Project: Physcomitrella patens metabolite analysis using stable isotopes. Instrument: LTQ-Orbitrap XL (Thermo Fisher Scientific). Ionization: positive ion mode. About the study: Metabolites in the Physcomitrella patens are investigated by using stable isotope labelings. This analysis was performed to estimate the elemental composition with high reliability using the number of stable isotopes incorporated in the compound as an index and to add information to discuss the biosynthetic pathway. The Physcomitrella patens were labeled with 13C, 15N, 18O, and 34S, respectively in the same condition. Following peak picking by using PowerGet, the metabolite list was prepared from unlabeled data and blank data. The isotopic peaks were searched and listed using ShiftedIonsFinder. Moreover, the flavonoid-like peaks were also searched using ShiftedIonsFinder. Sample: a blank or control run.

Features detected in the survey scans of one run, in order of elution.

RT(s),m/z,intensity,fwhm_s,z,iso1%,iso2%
396,195.088,8.6e4,229,-,-,-
401,186.956,3.0e5,79,-,-,-
401,158.961,1.6e5,16,-,-,-
401,158.003,1.5e5,16,-,-,-
401,191.954,6.4e4,23,-,-,-
401,209.964,5.6e4,28,-,-,-
401,193.071,4.1e4,10,-,-,-
404,171.149,1.1e5,13,-,-,-
411,158.003,1.2e5,21,-,-,-
414,141.959,2.0e5,25,-,-,-
414,158.961,1.1e5,8,-,-,-
414,250.051,5.5e4,28,-,-,-
414,490.177,5.3e4,13,1,15,-
414,276.970,5.2e4,35,1,6,-
417,233.980,3.6e4,40,-,-,-
419,348.070,4.0e4,10,-,-,-
422,171.149,1.2e5,23,-,-,-
422,233.946,1.1e5,10,1,6,-
422,229.975,8.4e4,25,1,6,6
422,321.962,7.6e4,15,-,-,-
422,144.102,6.7e4,10,-,-,-
422,224.128,5.5e4,8,-,-,-
422,274.972,4.5e4,12,-,-,-
422,307.083,4.4e4,7,2,20,-
424,119.107,5.9e4,217,1,5,-
424,149.003,3.6e4,32,-,-,-
426,172.977,4.2e5,12,1,3,-
426,118.086,4.1e5,10,1,4,-
426,223.980,7.1e4,50,1,3,3
426,214.004,6.3e4,20,-,-,-
429,391.284,1.9e5,1233,-,-,-
429,190.029,3.8e4,32,-,-,-
436,283.263,5.3e4,691,1,19,-
439,182.985,2.6e5,55,1,5,-
439,141.959,2.3e5,25,1,3,-
439,171.149,1.4e5,20,-,-,-
439,195.088,9.5e4,35,-,-,-
439,163.133,6.9e4,118,-,-,-
439,273.077,6.6e4,30,1,6,6
441,392.288,5.0e4,1066,-,-,-
441,195.026,3.9e4,37,-,-,-
444,241.050,1.0e5,40,1,4,6
446,182.985,2.4e5,15,-,-,-
446,110.020,5.5e4,89,-,-,-
451,141.959,2.1e5,10,-,-,-
464,158.003,1.0e5,23,-,-,-
464,195.088,8.7e4,10,-,-,-
467,186.956,1.0e5,18,-,-,-
467,158.961,4.1e4,15,-,-,-
472,182.985,2.2e5,91,-,-,-
472,141.959,2.2e5,28,-,-,-
477,186.956,4.1e5,10,1,3,-
477,158.961,1.9e5,10,-,-,-
477,191.954,1.2e5,20,-,-,-
477,184.986,1.0e5,10,-,-,-
477,111.020,9.6e4,10,-,-,-
477,303.884,9.1e4,10,-,-,-
477,112.018,4.0e4,13,-,-,-
487,171.149,9.9e4,36,-,-,-
490,141.959,2.0e5,8,-,-,-
497,158.003,1.1e5,23,-,-,-
510,141.959,2.0e5,10,-,-,-
510,191.954,8.8e4,39,-,-,-
510,163.133,5.1e4,29,-,-,-
526,171.149,9.4e4,16,-,-,-
529,141.959,1.9e5,13,-,-,-
537,119.107,5.2e4,36,-,-,-
539,141.959,2.0e5,23,-,-,-
539,195.088,8.3e4,31,-,-,-
547,163.133,5.0e4,36,-,-,-
547,210.061,4.4e4,28,1,5,-
555,186.956,6.1e5,8,1,4,-
555,158.961,2.9e5,10,1,2,-
555,191.954,2.0e5,10,1,2,2
555,209.964,1.7e5,13,1,2,2
555,303.884,1.7e5,10,-,-,-
555,184.986,1.4e5,10,-,-,-
555,227.983,1.2e5,10,1,5,-
555,233.980,1.1e5,10,-,-,-
555,199.988,8.8e4,10,-,-,-
555,233.983,8.2e4,13,-,-,-
555,237.977,7.7e4,13,1,2,5
555,163.940,5.7e4,10,-,-,-
555,260.975,5.6e4,13,-,-,-
555,234.977,4.9e4,10,1,5,36
555,112.018,4.9e4,10,-,-,-
555,219.948,4.8e4,10,-,-,-
555,184.961,3.7e4,10,-,-,-
573,141.959,2.1e5,16,-,-,-
573,171.149,9.1e4,37,-,-,-
581,141.959,1.9e5,21,-,-,-
584,191.954,7.3e4,26,-,-,-
586,119.107,5.7e4,68,-,-,-
589,153.127,4.2e4,270,1,7,-
589,118.943,3.7e4,37,-,-,-
589,149.045,3.6e4,63,-,-,-
592,141.959,2.1e5,21,-,-,-
605,210.061,2.0e5,16,1,5,-
605,337.975,7.2e4,16,1,8,-
605,193.034,6.7e4,16,1,6,-
605,175.024,5.7e4,16,1,5,-
607,171.149,9.6e4,10,-,-,-
607,287.980,6.2e4,18,1,7,7
610,141.959,1.9e5,36,-,-,-
615,171.149,9.5e4,8,-,-,-
618,141.959,1.8e5,18,-,-,-
618,182.985,1.8e5,34,-,-,-
620,227.035,6.0e4,384,-,-,-
628,171.149,9.5e4,31,-,-,-
631,119.107,5.0e4,10,-,-,-
644,191.954,7.0e4,13,-,-,-
646,195.088,8.6e4,31,-,-,-
649,186.956,1.9e5,115,-,-,-
657,141.959,1.7e5,8,-,-,-
657,119.107,5.2e4,36,-,-,-
659,141.959,1.8e5,13,-,-,-
662,182.985,1.8e5,31,-,-,-
662,171.149,9.6e4,16,-,-,-
662,163.133,5.2e4,207,-,-,-
665,141.959,2.0e5,39,-,-,-
667,191.954,8.3e4,54,-,-,-
685,158.003,8.1e4,26,-,-,-
696,182.985,1.9e5,34,-,-,-
696,186.956,1.9e5,21,-,-,-
696,158.961,8.6e4,70,-,-,-
696,113.133,4.1e4,310,1,3,-
703,149.045,4.3e4,152,-,-,-
709,119.107,5.0e4,223,-,-,-
711,141.959,1.6e5,71,-,-,-
711,186.956,1.3e5,16,-,-,-
714,182.985,1.8e5,18,-,-,-
719,171.149,1.0e5,59,-,-,-
719,110.020,5.2e4,52,-,-,-
722,186.956,1.5e5,26,-,-,-
722,191.954,6.2e4,49,-,-,-
724,132.102,6.2e4,8,-,-,-
734,138.091,4.5e4,13,-,-,-
742,182.081,5.8e4,10,1,8,-
742,110.020,5.7e4,23,-,-,-
747,171.149,1.1e5,33,-,-,-
750,132.102,9.6e4,10,1,9,-
755,182.985,2.0e5,137,-,-,-
755,171.149,1.1e5,40,-,-,-
755,110.020,6.5e4,18,-,-,-
757,138.091,7.2e4,8,-,-,-
757,121.065,3.6e4,12,-,-,-
760,438.210,4.7e4,12,-,-,-
762,158.961,1.7e5,7,-,-,-
762,111.020,1.3e5,10,-,-,-
762,303.884,1.0e5,7,-,-,-
762,233.983,9.6e4,12,1,9,-
762,184.986,5.6e4,10,-,-,-
762,112.018,5.0e4,10,-,-,-
765,253.128,4.5e4,10,-,-,-
765,270.155,3.6e4,10,-,-,-
775,284.099,1.9e5,10,1,8,-
775,269.088,4.7e4,10,1,9,-
777,141.959,1.1e5,22,-,-,-
780,350.108,1.6e5,10,1,13,-
780,333.082,7.3e4,10,1,12,-
780,253.128,4.2e4,12,1,8,-
782,232.980,3.8e6,10,1,7,3
782,186.956,8.3e5,10,1,3,-
782,279.004,4.4e5,10,-,-,-
782,303.884,3.1e5,10,-,-,-
782,191.954,2.3e5,10,-,-,-
782,230.985,2.2e5,10,1,3,21
782,227.983,2.1e5,10,1,4,-
782,199.988,1.6e5,10,-,-,-
782,184.986,1.6e5,10,-,-,-
782,260.975,1.1e5,10,-,-,-
782,265.972,9.3e4,10,-,-,-
782,250.991,8.4e4,10,-,-,-
782,209.964,7.5e4,10,-,-,-
782,274.007,5.9e4,10,-,-,-
782,306.999,5.4e4,10,-,-,-
782,280.004,4.5e4,10,-,-,-
782,219.949,4.5e4,10,-,-,-
782,184.961,4.2e4,10,-,-,-
782,204.985,4.2e4,10,-,-,-
782,236.975,3.7e4,10,-,-,-
782,111.522,3.7e4,10,-,-,-
787,110.020,8.2e4,28,-,-,-
790,195.088,8.4e4,89,-,-,-
790,149.045,3.7e4,30,-,-,-
792,141.959,1.0e5,10,1,2,-
802,268.061,5.2e4,277,-,-,-
805,250.051,1.3e5,277,-,-,-
810,158.003,1.0e5,10,-,-,-
815,141.959,9.3e4,15,-,-,-
817,204.027,6.5e4,503,-,-,-
823,141.959,8.8e4,23,-,-,-
825,195.088,8.4e4,69,-,-,-
828,370.113,3.7e4,15,1,18,-
830,171.149,1.1e5,43,-,-,-
830,158.003,1.1e5,28,-,-,-
833,110.020,9.2e4,41,-,-,-
854,158.003,1.2e5,13,-,-,-
859,186.956,1.7e5,16,-,-,-
861,158.003,1.4e5,18,-,-,-
861,171.149,1.2e5,21,-,-,-
861,110.020,8.8e4,54,-,-,-
861,141.959,7.7e4,52,-,-,-
869,121.086,6.4e4,8,-,-,-
874,182.985,1.7e5,31,-,-,-
874,186.956,1.6e5,13,-,-,-
874,163.133,5.5e4,130,-,-,-
887,158.961,1.6e5,34,-,-,-
887,166.086,1.5e5,8,-,-,-
892,166.086,3.7e5,10,1,10,-
895,171.149,1.3e5,41,-,-,-
895,199.029,3.6e4,91,-,-,-
900,182.985,1.4e5,86,-,-,-
900,195.123,5.5e4,21,1,5,-
903,237.087,3.0e5,13,1,13,-
903,158.003,1.6e5,44,-,-,-
908,138.055,4.7e4,8,1,7,-
921,158.003,1.8e5,16,-,-,-
921,195.088,8.5e4,18,-,-,-
926,171.149,1.2e5,24,-,-,-
929,186.956,3.2e5,57,-,-,-
929,158.961,1.9e5,31,-,-,-
929,158.003,1.8e5,16,-,-,-
929,110.020,9.2e4,13,-,-,-
929,199.988,8.1e4,83,1,3,-
929,141.959,6.3e4,34,-,-,-
937,135.102,3.7e4,13,-,-,-
942,387.140,1.1e5,11,1,16,-
942,208.060,9.1e4,13,1,8,-
947,186.956,3.1e5,29,-,-,-
947,158.961,1.6e5,21,-,-,-
950,158.003,1.9e5,26,-,-,-
952,171.149,1.3e5,29,-,-,-
952,110.020,1.0e5,39,-,-,-
960,135.102,4.8e4,13,-,-,-
965,158.961,1.4e5,26,-,-,-
965,141.959,5.8e4,11,-,-,-
965,163.133,5.5e4,83,-,-,-
968,152.128,4.0e4,18,-,-,-
971,186.956,2.5e5,10,-,-,-
976,199.988,1.1e5,47,1,4,-
976,111.020,7.9e4,128,-,-,-
978,163.133,5.5e4,29,-,-,-
978,256.175,5.5e4,13,1,5,-
978,239.149,5.0e4,13,1,9,-
984,474.173,7.8e4,10,1,18,-
986,182.985,1.2e5,8,-,-,-
986,102.091,5.5e4,223,-,-,-
991,397.170,1.3e5,11,1,16,-
991,119.107,4.4e4,16,-,-,-
994,182.985,1.2e5,13,-,-,-
999,204.027,4.6e4,178,-,-,-
1005,448.194,7.3e4,11,1,19,-
1015,119.107,4.5e4,13,-,-,-
1021,186.956,2.6e5,26,-,-,-
1021,158.961,1.6e5,32,-,-,-
1021,110.020,1.0e5,47,-,-,-
1023,195.088,9.0e4,86,-,-,-
1034,453.139,9.7e4,10,1,20,-
1036,135.102,5.4e4,18,-,-,-
1036,206.100,4.9e4,13,-,-,-
1039,188.071,7.2e4,13,1,8,-
1041,186.956,7.0e5,15,1,4,1
1041,158.961,4.6e5,15,1,3,-
1041,227.983,2.1e5,12,1,5,-
1041,199.988,2.0e5,12,1,3,-
1041,303.884,6.6e4,7,-,-,-
1041,149.956,5.8e4,12,-,-,-
1041,112.018,5.2e4,10,-,-,-
1041,184.961,4.1e4,12,-,-,-
1044,111.020,1.2e5,10,-,-,-
1044,300.202,9.1e4,12,1,9,-
1044,283.175,3.9e4,10,-,-,-
1046,152.128,1.1e5,12,1,5,-
1046,180.159,7.1e4,12,1,6,-
1049,135.102,6.0e5,10,1,6,-
1051,182.985,1.0e5,10,-,-,-
1054,171.149,1.3e5,68,-,-,-
1056,158.003,2.0e5,112,-,-,-
1059,579.150,4.9e4,10,1,27,-
1062,110.020,9.5e4,23,-,-,-
1064,199.988,7.3e4,16,1,5,-
1067,186.956,2.8e5,42,-,-,-
1067,158.961,1.6e5,16,-,-,-
1067,102.091,7.4e4,62,-,-,-
1067,391.161,7.4e4,13,1,21,-
1067,522.124,4.4e4,11,1,24,-
1075,119.107,4.7e4,62,-,-,-
1077,319.151,1.7e5,11,1,15,-
1077,171.149,1.4e5,18,-,-,-
1077,110.020,1.0e5,18,-,-,-
1083,158.961,1.5e5,26,-,-,-
1096,195.088,8.8e4,16,-,-,-
1096,344.228,8.0e4,10,1,14,-
1096,440.134,4.8e4,21,-,-,-
1098,186.956,2.3e5,18,-,-,-
1098,158.003,2.0e5,29,-,-,-
1098,110.020,9.3e4,11,-,-,-
1098,102.091,6.4e4,37,-,-,-
1101,119.107,4.8e4,1117,-,-,-
1104,110.020,8.6e4,21,-,-,-
1109,171.149,1.3e5,16,-,-,-
1109,195.088,8.3e4,40,-,-,-
1109,102.091,5.9e4,16,-,-,-
1112,110.020,9.1e4,16,-,-,-
1117,130.159,4.9e4,11,-,-,-
1122,339.107,1.6e5,13,1,18,-
1128,141.959,6.1e4,110,1,3,-
1133,130.159,2.6e5,29,1,9,-
1133,436.342,4.1e4,1240,-,-,-
1136,182.985,1.3e5,16,-,-,-
1136,581.150,6.5e4,13,1,28,5
1138,114.091,5.0e4,13,-,-,-
1141,388.254,7.1e4,13,1,14,-
1144,406.207,5.4e4,13,1,19,-
1152,182.985,1.4e5,37,-,-,-
1152,141.959,6.0e4,45,1,2,-
1154,291.086,1.0e5,13,1,15,-
1157,437.144,1.2e5,11,1,19,-
1160,110.020,7.7e4,29,-,-,-
1162,171.149,1.3e5,64,-,-,-
1165,186.956,2.4e5,48,-,-,-
1168,970.115,6.6e5,13,1,44,14
1168,783.067,2.5e5,13,1,35,9
1168,102.091,6.9e4,53,-,-,-
1176,158.961,1.1e5,13,-,-,-
1176,102.091,6.7e4,13,-,-,-
1176,1128.137,6.4e4,13,1,43,22
1176,141.959,6.1e4,21,-,-,-
1178,432.280,7.1e4,13,1,19,-
1178,110.020,6.6e4,11,-,-,-
1183,182.985,1.2e5,52,-,-,-
1191,565.155,2.6e5,11,1,30,5
1194,158.961,1.2e5,11,-,-,-
1199,110.020,8.0e4,21,-,-,-
1199,199.988,7.6e4,101,-,-,-
1199,193.143,5.5e4,21,-,-,-
1205,158.961,1.3e5,18,-,-,-
1207,158.003,1.8e5,77,-,-,-
1207,193.143,6.5e4,16,1,8,2
1210,205.134,8.3e4,10,-,-,-
1210,605.150,8.1e4,10,1,26,-
1210,622.177,4.8e4,10,1,31,-
1212,476.307,6.7e4,10,1,20,-
1215,102.091,6.9e4,13,-,-,-
1218,158.961,2.2e5,37,-,-,-
1218,199.029,5.0e4,836,-,-,-
1220,199.988,8.9e4,31,-,-,-
1226,195.088,8.7e4,126,-,-,-
1228,449.108,7.0e5,13,1,24,2
1233,110.020,9.0e4,34,-,-,-
1238,158.961,2.0e5,10,-,-,-
1238,158.003,1.7e5,10,-,-,-
1238,171.149,1.3e5,39,-,-,-
1244,158.003,1.9e5,29,-,-,-
1244,520.333,5.5e4,13,1,25,-
1249,158.961,2.2e5,21,1,3,-
1249,110.020,9.6e4,31,-,-,-
1249,141.959,3.8e4,31,-,-,-
1251,186.956,3.5e5,78,-,-,-
1251,102.091,7.7e4,52,-,-,-
1256,449.108,4.7e5,10,1,23,2
1256,182.985,9.7e4,49,-,-,-
1270,564.359,5.1e4,10,1,21,-
1272,129.127,3.0e5,10,1,10,-
1272,147.138,5.2e4,10,-,-,-
1275,158.003,1.7e5,10,-,-,-
1275,158.961,1.5e5,23,-,-,-
1275,986.111,1.0e5,31,1,43,12
1277,171.149,1.3e5,31,-,-,-
1277,799.062,1.0e5,26,1,38,9
1277,110.020,9.0e4,15,-,-,-
1280,413.182,4.7e4,10,2,49,-
1282,158.003,1.8e5,37,-,-,-
1285,398.177,2.1e5,11,2,41,-
1288,182.985,1.2e5,26,-,-,-
1296,212.118,6.7e4,16,1,10,-
1296,430.174,6.1e4,11,2,48,-
1298,333.167,3.5e5,10,1,16,-
1298,415.169,1.1e5,13,2,48,-
1298,141.959,4.5e4,123,-,-,-
1301,171.149,1.3e5,42,-,-,-
1322,199.988,8.6e4,81,1,3,-
1322,102.091,8.3e4,26,-,-,-
1327,433.113,4.3e5,16,1,22,2
1327,158.003,1.8e5,37,-,-,-
1338,171.149,1.3e5,63,-,-,-
1338,110.020,8.6e4,24,-,-,-
1343,102.091,9.9e4,18,-,-,-
1348,195.088,8.4e4,84,-,-,-
1351,684.311,3.6e4,10,2,59,-
1353,182.985,8.9e4,37,-,-,-
1356,102.091,9.6e4,49,-,-,-
1356,110.020,8.9e4,16,-,-,-
1358,158.003,1.7e5,23,-,-,-
1361,186.956,2.9e5,18,-,-,-
1377,158.003,1.7e5,10,-,-,-
1379,158.961,1.7e5,16,-,-,-
1379,110.020,1.0e5,29,-,-,-
1384,186.956,3.8e5,34,-,-,-
